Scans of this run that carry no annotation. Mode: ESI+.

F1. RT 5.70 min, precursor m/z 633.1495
[170.0343]=3
[195.0309]=3
[225.0455]=4
[266.9969]=3
[301.0611]=3
[356.0617]=4
[372.0970]=4
[373.0997]=8
[374.1014]=4
[417.2973]=3
[446.1104]=3
[631.4152]=5
[631.4694]=4
[633.1486]=100

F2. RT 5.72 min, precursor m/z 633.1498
[223.0633]=5
[298.0790]=3
[349.8040]=3
[356.0674]=4
[357.0668]=4
[358.0677]=4
[362.0385]=2
[372.0980]=5
[373.1027]=8
[375.0964]=4
[630.2374]=2
[631.3753]=3
[631.4724]=3
[633.1513]=100

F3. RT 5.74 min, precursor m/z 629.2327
[223.0586]=7
[299.0665]=7
[331.1016]=100
[332.1052]=18
[343.1051]=33
[344.0971]=7
[355.0674]=13
[356.0697]=9
[371.0985]=8
[372.1006]=8
[373.0914]=6
[615.4561]=10
[627.4522]=6
[629.2338]=54

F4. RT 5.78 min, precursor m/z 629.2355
[124.8322]=6
[195.0947]=15
[223.0974]=7
[225.0562]=7
[299.2541]=6
[331.1004]=100
[332.1031]=32
[343.1009]=43
[355.0543]=10
[371.0842]=7
[563.3627]=6
[591.4077]=7
[593.4454]=7
[629.2379]=78

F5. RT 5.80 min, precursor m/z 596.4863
[139.1092]=38
[203.1275]=27
[279.2298]=47
[375.3612]=39
[391.3583]=42
[405.3759]=46
[406.3835]=21
[435.3467]=71
[559.4705]=76
[560.4727]=30
[577.4827]=100
[578.4882]=35
[579.4888]=28
[593.4753]=48

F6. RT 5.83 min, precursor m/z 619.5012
[227.9268]=6
[331.9502]=6
[337.2334]=10
[338.2352]=5
[339.2520]=15
[393.9727]=7
[413.9776]=11
[415.9742]=7
[455.9827]=5
[475.9911]=5
[477.9938]=9
[540.0055]=30
[558.0140]=14
[617.4785]=100

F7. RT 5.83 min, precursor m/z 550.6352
[79.0555]=6
[97.1053]=7
[125.0501]=9
[163.1467]=7
[277.2112]=6
[279.2345]=9
[333.2312]=7
[339.2612]=7
[373.3244]=6
[447.3755]=6
[518.4668]=7
[533.4360]=7
[548.4326]=16
[550.6281]=100

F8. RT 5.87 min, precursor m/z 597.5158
[119.0842]=41
[139.1083]=34
[175.1480]=55
[279.2330]=69
[297.2419]=40
[300.2650]=36
[405.3753]=67
[419.3598]=44
[559.4619]=52
[561.4872]=91
[577.4807]=100
[578.4921]=52
[579.4944]=52
[580.5045]=55

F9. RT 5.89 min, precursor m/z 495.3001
[80.9460]=4
[123.1134]=4
[195.1004]=5
[239.1540]=4
[242.8512]=4
[249.1741]=4
[265.2556]=6
[297.0227]=4
[438.2718]=4
[440.8527]=4
[461.4025]=5
[479.3775]=4
[492.7604]=5
[495.3044]=100

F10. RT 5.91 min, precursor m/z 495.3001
[80.9482]=15
[95.0878]=11
[121.0143]=12
[199.1670]=14
[203.1773]=11
[284.8112]=14
[295.0969]=14
[316.8041]=14
[360.3001]=10
[436.2903]=10
[450.9616]=13
[451.2911]=11
[454.7841]=10
[495.3036]=100

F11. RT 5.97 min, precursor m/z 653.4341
[213.1258]=12
[268.8210]=13
[299.2599]=12
[303.0896]=12
[315.7794]=12
[337.1674]=16
[372.1681]=14
[373.1826]=22
[374.1902]=23
[389.1879]=18
[391.1938]=100
[392.1924]=41
[393.1976]=60
[653.4330]=13

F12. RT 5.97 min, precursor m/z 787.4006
[119.0496]=9
[280.2421]=8
[284.7993]=9
[337.2338]=9
[449.7103]=8
[455.3399]=8
[535.4172]=8
[565.3035]=8
[590.5792]=10
[615.4481]=10
[617.4713]=12
[618.5873]=9
[619.4920]=100
[620.4893]=32

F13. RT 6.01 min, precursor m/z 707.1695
[114.0664]=5
[172.9968]=5
[200.0418]=4
[223.0634]=5
[356.0704]=8
[357.0730]=6
[371.8280]=5
[373.1000]=7
[429.0906]=7
[607.0289]=6
[650.2432]=6
[704.4688]=5
[705.4432]=7
[707.1694]=100

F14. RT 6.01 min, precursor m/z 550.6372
[189.0011]=6
[216.9189]=7
[295.3118]=5
[298.3459]=6
[299.3073]=5
[364.3347]=5
[384.0152]=5
[388.7296]=5
[513.4549]=5
[515.4391]=11
[533.4747]=5
[535.5157]=7
[547.4271]=8
[550.6293]=100

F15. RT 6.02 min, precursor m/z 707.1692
[80.9470]=3
[268.9949]=2
[285.0006]=2
[297.0890]=3
[299.0637]=2
[355.0658]=3
[356.0698]=7
[357.0669]=6
[361.0292]=3
[371.0999]=7
[372.1044]=3
[373.0977]=6
[447.1212]=2
[707.1671]=100

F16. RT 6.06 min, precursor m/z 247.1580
[80.9482]=5
[83.0828]=3
[107.9746]=5
[124.0861]=100
[125.0896]=14
[128.9569]=2
[141.9784]=3
[165.1140]=8
[206.1422]=10
[228.1699]=4

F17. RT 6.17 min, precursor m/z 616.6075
[184.8860]=47
[184.9635]=51
[227.9279]=51
[246.9197]=52
[247.9906]=43
[287.9480]=75
[292.9157]=41
[339.2430]=68
[353.9673]=45
[475.9920]=64
[477.9874]=77
[540.0012]=100
[558.0096]=65
[559.5111]=85

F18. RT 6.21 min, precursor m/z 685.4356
[161.0191]=11
[165.0625]=9
[208.9127]=9
[340.9211]=11
[349.8331]=11
[352.8773]=9
[366.8197]=12
[371.0909]=9
[391.7161]=9
[394.8279]=10
[517.3161]=10
[647.4649]=18
[653.4373]=9
[685.4432]=100

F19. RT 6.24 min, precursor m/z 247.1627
[80.9483]=6
[102.0852]=7
[124.0869]=100
[125.0867]=14
[165.0877]=5
[165.1115]=15
[181.9737]=6
[206.1405]=9

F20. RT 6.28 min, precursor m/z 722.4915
[175.0395]=4
[291.1920]=3
[374.7296]=3
[383.1323]=5
[439.2039]=4
[495.2693]=3
[551.3357]=6
[607.3990]=9
[608.3946]=4
[663.4542]=26
[664.4596]=5
[685.4337]=100
[686.4410]=18
[703.4412]=3

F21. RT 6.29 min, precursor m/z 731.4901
[185.8896]=8
[208.0977]=7
[233.9218]=8
[290.9854]=8
[314.0812]=7
[353.2635]=7
[472.2864]=7
[482.9158]=7
[560.8273]=7
[566.3555]=8
[636.4119]=8
[686.4449]=29
[687.4457]=100
[688.4504]=17

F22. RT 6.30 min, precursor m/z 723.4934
[423.0009]=2
[439.2065]=2
[495.2612]=5
[496.2680]=3
[551.3257]=8
[552.3299]=4
[607.3937]=7
[608.3934]=2
[663.4571]=16
[664.4539]=7
[685.4342]=100
[685.5589]=2
[686.4410]=32
[687.4504]=6

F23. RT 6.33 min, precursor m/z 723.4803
[383.1404]=2
[495.2638]=6
[551.3269]=8
[552.3198]=3
[553.3416]=2
[607.4003]=12
[608.3906]=8
[663.4542]=17
[664.4630]=8
[665.4668]=4
[685.3284]=2
[685.4363]=100
[686.4404]=38
[687.4420]=6

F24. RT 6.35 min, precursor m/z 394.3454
[184.8844]=10
[190.9944]=6
[221.0319]=12
[226.0179]=8
[259.8707]=11
[273.1832]=5
[278.9407]=7
[356.0059]=8
[392.3102]=7
[394.3432]=100

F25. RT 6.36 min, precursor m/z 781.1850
[124.0858]=13
[257.0650]=12
[268.9881]=10
[274.8855]=14
[300.0637]=10
[305.2388]=10
[356.0693]=16
[371.0935]=10
[465.8452]=14
[562.7845]=10
[567.4382]=11
[577.4475]=13
[717.2910]=11
[781.1899]=100

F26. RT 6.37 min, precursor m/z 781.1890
[297.0770]=9
[299.0630]=6
[356.0723]=8
[357.0677]=6
[371.1044]=9
[372.1052]=10
[373.0971]=8
[374.0961]=6
[429.0991]=7
[445.1279]=7
[448.1230]=7
[504.1047]=6
[778.2240]=5
[781.1840]=100

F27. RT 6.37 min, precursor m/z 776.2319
[223.0622]=44
[297.0792]=21
[299.0613]=40
[300.0603]=20
[355.0657]=100
[359.0271]=25
[371.1003]=91
[372.1064]=60
[373.0993]=25
[429.0894]=24
[430.0922]=38
[445.1199]=37
[447.1173]=25
[776.2245]=21

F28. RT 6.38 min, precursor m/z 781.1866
[223.0650]=3
[224.0725]=4
[282.0511]=3
[299.0616]=4
[355.0718]=9
[357.0664]=8
[359.0307]=4
[371.1006]=9
[372.0955]=3
[373.1019]=7
[430.0887]=3
[447.1192]=5
[778.2202]=3
[781.1842]=100

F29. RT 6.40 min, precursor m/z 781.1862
[223.0646]=5
[281.0491]=4
[285.0141]=4
[297.0883]=5
[299.0587]=6
[301.8063]=4
[355.0604]=6
[356.0590]=4
[371.0939]=5
[372.1074]=10
[373.1066]=11
[374.1054]=4
[447.1078]=4
[781.1879]=100

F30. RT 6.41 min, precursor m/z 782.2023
[124.0867]=100
[206.8943]=55
[258.8141]=51
[299.0613]=67
[300.0637]=59
[329.0831]=58
[371.0533]=47
[373.0971]=62
[424.8017]=49
[431.0997]=56
[477.9274]=55
[519.4570]=59
[716.5394]=65
[744.2369]=50

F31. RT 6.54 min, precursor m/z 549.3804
[80.9471]=73
[218.8453]=73
[243.8873]=65
[251.0746]=73
[279.1559]=67
[351.1785]=92
[357.7746]=62
[379.8023]=60
[388.7934]=60
[438.2124]=71
[535.4699]=67
[547.1235]=100
[547.3882]=67
[547.4987]=58

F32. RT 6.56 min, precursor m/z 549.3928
[123.0835]=90
[129.9820]=67
[190.9703]=98
[252.1537]=80
[271.0017]=73
[299.3491]=75
[363.0239]=80
[385.7503]=92
[398.9653]=85
[409.1905]=73
[433.7485]=88
[481.8120]=77
[487.8322]=100
[547.3440]=83

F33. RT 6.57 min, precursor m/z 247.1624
[80.9471]=4
[100.9569]=9
[124.0861]=100
[125.0689]=8
[125.0911]=22
[126.0779]=8
[148.0818]=6
[206.1433]=6
[240.8778]=8
[247.1656]=30

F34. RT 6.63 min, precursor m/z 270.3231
[80.9508]=56
[82.9436]=100
[191.9553]=40
[191.9956]=78
[229.0325]=71
[237.0303]=64

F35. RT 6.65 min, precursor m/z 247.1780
[124.0864]=100
[125.0954]=11
[129.9386]=9
[136.9629]=9
[165.1101]=15
[189.1135]=6
[191.0295]=9
[217.8892]=6
[241.9988]=7

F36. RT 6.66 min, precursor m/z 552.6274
[172.9291]=5
[188.9082]=5
[221.8528]=4
[233.9143]=4
[284.8082]=5
[297.2975]=5
[298.3431]=6
[299.2894]=4
[314.1856]=5
[357.1919]=4
[509.7835]=4
[515.4918]=4
[550.6287]=100
[552.6304]=20

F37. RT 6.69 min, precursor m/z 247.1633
[80.9469]=18
[107.9682]=4
[124.0860]=100
[125.0924]=14
[129.9398]=6
[165.1139]=8
[187.0402]=4
[187.9940]=6
[206.1401]=6
[240.8791]=7

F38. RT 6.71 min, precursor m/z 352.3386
[75.0258]=30
[87.0600]=9
[93.0398]=10
[97.1031]=10
[99.0632]=20
[101.0787]=10
[105.0726]=9
[125.1351]=9
[161.1354]=9
[217.2022]=9
[311.3144]=11
[329.3223]=100
[330.3302]=11
[352.3417]=37

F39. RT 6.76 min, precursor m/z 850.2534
[243.0721]=14
[281.0518]=15
[297.0793]=27
[299.0557]=16
[300.0664]=13
[342.0109]=15
[355.0714]=100
[356.0647]=24
[371.1054]=53
[372.1099]=33
[374.1036]=15
[429.0913]=13
[445.1188]=36
[519.1475]=15

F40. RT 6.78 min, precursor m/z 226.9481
[82.9454]=9
[90.9754]=100
[107.9669]=21
[133.9739]=11
[140.9961]=21
[143.9592]=63
[145.9573]=30
[158.9650]=35
[161.9677]=46
[163.9663]=21
[179.9810]=15
[181.9792]=9
[184.9863]=42
[186.9770]=10

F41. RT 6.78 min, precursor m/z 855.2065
[224.0661]=8
[297.0876]=8
[341.0195]=10
[355.0673]=14
[356.0706]=13
[357.0675]=9
[371.1030]=33
[372.1049]=23
[373.1000]=25
[374.0945]=12
[445.1117]=11
[447.1184]=8
[448.1164]=8
[855.2078]=100

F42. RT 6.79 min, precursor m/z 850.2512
[184.8857]=14
[281.0514]=29
[300.0598]=15
[342.0246]=13
[343.0225]=17
[355.0661]=66
[356.0712]=45
[360.0225]=14
[371.1022]=100
[372.1053]=19
[373.0926]=23
[429.0873]=13
[445.1344]=17
[504.1110]=17

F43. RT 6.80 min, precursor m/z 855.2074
[207.0317]=9
[223.0610]=13
[297.0822]=7
[297.1797]=6
[299.0643]=11
[301.0576]=7
[355.0658]=14
[356.0699]=10
[357.0672]=12
[372.1047]=17
[373.0948]=9
[429.0889]=9
[445.1245]=6
[855.2024]=100

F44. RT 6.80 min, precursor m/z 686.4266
[138.9072]=70
[207.0487]=79
[226.9529]=68
[255.9351]=100
[259.0524]=81
[267.1211]=70
[268.8290]=83
[284.8137]=72
[330.8431]=77
[430.7763]=79
[431.0003]=81
[538.7975]=77
[623.4719]=79
[683.4532]=70

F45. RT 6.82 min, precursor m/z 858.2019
[187.9914]=11
[267.2148]=10
[373.0923]=10
[374.1124]=11
[554.7001]=15
[618.7456]=11
[651.9363]=12
[656.7486]=10
[657.0820]=11
[822.5024]=10
[855.2050]=100
[856.1226]=11
[856.2234]=40
[858.2065]=23

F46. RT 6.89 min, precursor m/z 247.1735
[80.9449]=12
[80.9948]=2
[83.0598]=13
[124.0605]=5
[124.0869]=100
[125.0880]=4
[148.0887]=7
[206.1349]=3

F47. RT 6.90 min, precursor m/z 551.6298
[190.9050]=10
[198.8518]=12
[223.0503]=10
[236.8984]=10
[242.2284]=10
[256.8907]=9
[277.0629]=10
[294.8262]=9
[298.3333]=10
[324.8129]=10
[342.0288]=12
[356.8156]=10
[386.1546]=12
[551.6312]=100

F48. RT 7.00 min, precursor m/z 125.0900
[83.0600]=62
[110.5151]=23
[125.0899]=100

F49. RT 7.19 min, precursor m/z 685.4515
[178.9775]=80
[254.8150]=74
[260.9429]=64
[365.0433]=62
[365.0826]=64
[435.1746]=64
[494.7469]=94
[515.7670]=64
[516.9989]=72
[518.7708]=70
[569.3729]=100
[569.5583]=78
[649.4893]=64
[683.4382]=70

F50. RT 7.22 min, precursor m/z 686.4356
[191.0283]=18
[216.9247]=30
[224.8734]=12
[256.8261]=22
[340.9593]=13
[357.0924]=14
[358.8261]=13
[373.1353]=13
[384.8441]=14
[423.8376]=12
[485.3742]=13
[568.1803]=18
[638.9078]=12
[686.4441]=100

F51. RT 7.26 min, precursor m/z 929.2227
[80.9481]=15
[91.0559]=21
[206.8893]=24
[226.0467]=16
[226.9304]=18
[241.0882]=15
[349.0875]=16
[356.0785]=20
[371.1001]=35
[375.1008]=30
[429.0909]=37
[430.1036]=27
[431.8431]=17
[929.2353]=100

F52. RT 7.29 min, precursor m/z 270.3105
[82.9435]=97
[254.1323]=100

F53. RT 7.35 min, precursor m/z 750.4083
[164.9204]=8
[190.9005]=13
[226.9607]=12
[327.0414]=11
[357.1989]=11
[410.8384]=8
[516.0504]=9
[575.9258]=9
[682.8599]=8
[696.3422]=13
[709.3899]=100
[710.3853]=19
[711.3775]=59
[712.3891]=13

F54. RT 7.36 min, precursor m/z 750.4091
[158.9628]=19
[198.8672]=9
[219.0915]=9
[226.9547]=10
[237.1534]=10
[288.8657]=10
[353.2437]=10
[414.8701]=10
[694.3497]=12
[709.2247]=12
[709.3817]=100
[710.3858]=99
[711.3846]=57
[712.3950]=49

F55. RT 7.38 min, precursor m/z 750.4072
[216.9225]=16
[222.8812]=9
[274.8567]=9
[283.8439]=8
[375.0117]=8
[487.1882]=11
[517.6724]=8
[693.3417]=22
[693.6558]=8
[709.3800]=100
[710.2823]=8
[710.3889]=22
[711.3768]=51
[712.3828]=20

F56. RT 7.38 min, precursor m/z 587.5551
[158.9645]=12
[165.0495]=16
[190.9607]=11
[211.9534]=14
[216.9184]=14
[285.1083]=11
[294.9291]=10
[356.8267]=12
[361.7815]=10
[394.8164]=11
[479.1900]=12
[524.3750]=10
[585.4504]=43
[587.5530]=100

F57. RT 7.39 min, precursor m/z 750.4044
[184.9793]=12
[217.1013]=11
[219.0900]=16
[265.8471]=12
[320.0203]=12
[524.5914]=11
[677.3101]=11
[694.3436]=15
[709.2739]=11
[709.3806]=93
[710.3135]=11
[710.3823]=65
[711.3781]=100
[712.4109]=20

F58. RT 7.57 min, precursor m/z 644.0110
[117.9200]=9
[174.9012]=11
[178.9775]=7
[214.8371]=8
[225.0162]=11
[234.0963]=7
[285.7513]=8
[375.6956]=7
[423.6808]=9
[513.8088]=11
[570.5223]=9
[624.0327]=9
[637.5538]=10
[644.0073]=100

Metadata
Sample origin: Homo sapiens
Instrument: maXis
Title: DrugMetabolism
Repository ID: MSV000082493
